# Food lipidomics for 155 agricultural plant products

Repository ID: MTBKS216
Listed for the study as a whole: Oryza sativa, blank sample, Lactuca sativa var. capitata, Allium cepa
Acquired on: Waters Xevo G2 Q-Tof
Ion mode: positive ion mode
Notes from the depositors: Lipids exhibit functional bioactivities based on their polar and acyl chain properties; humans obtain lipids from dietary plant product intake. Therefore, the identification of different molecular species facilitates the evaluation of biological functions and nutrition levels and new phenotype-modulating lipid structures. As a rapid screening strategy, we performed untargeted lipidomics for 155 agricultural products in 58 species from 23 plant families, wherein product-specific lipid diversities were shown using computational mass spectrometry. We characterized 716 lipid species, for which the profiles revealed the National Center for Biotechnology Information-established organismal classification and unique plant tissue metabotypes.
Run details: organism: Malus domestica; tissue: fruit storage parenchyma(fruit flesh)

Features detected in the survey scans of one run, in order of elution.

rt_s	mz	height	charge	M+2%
3	188.960	8.7e2	-	-
4	147.933	1.1e3	-	-
10	149.931	7.8e2	-	-
13	190.959	8.1e2	-	-
14	365.105	5.2e4	1	-
14	579.148	2.9e3	-	-
14	147.066	2.2e3	-	-
16	203.053	1.5e5	1	-
16	205.069	9.4e4	-	-
16	127.040	1.7e4	1	-
16	145.051	1.6e4	1	-
16	180.088	1.5e4	1	-
16	381.080	1.1e4	-	-
16	163.060	5.0e3	-	-
16	325.114	4.7e3	-	-
16	165.077	4.1e3	-	-
16	360.151	4.0e3	1	-
16	129.056	2.5e3	-	-
16	289.095	2.4e3	-	-
16	187.096	2.0e3	-	-
16	189.075	1.8e3	-	-
18	377.083	4.1e3	1	-
18	198.100	1.6e3	-	-
18	393.060	9.6e2	-	-
18	170.081	8.8e2	-	-
19	163.041	2.5e3	-	-
19	293.174	2.2e3	-	-
20	355.103	2.1e3	-	-
20	235.170	1.2e3	-	-
20	217.160	8.5e2	-	-
20	183.090	7.9e2	-	-
21	163.039	2.5e3	-	-
21	291.093	1.0e3	-	-
22	253.180	2.4e3	-	-
24	171.148	7.9e2	-	-
24	291.100	9.2e2	-	-
28	147.931	8.5e2	-	-
28	190.958	8.2e2	-	-
30	149.932	1.2e3	-	-
31	235.167	9.7e2	-	-
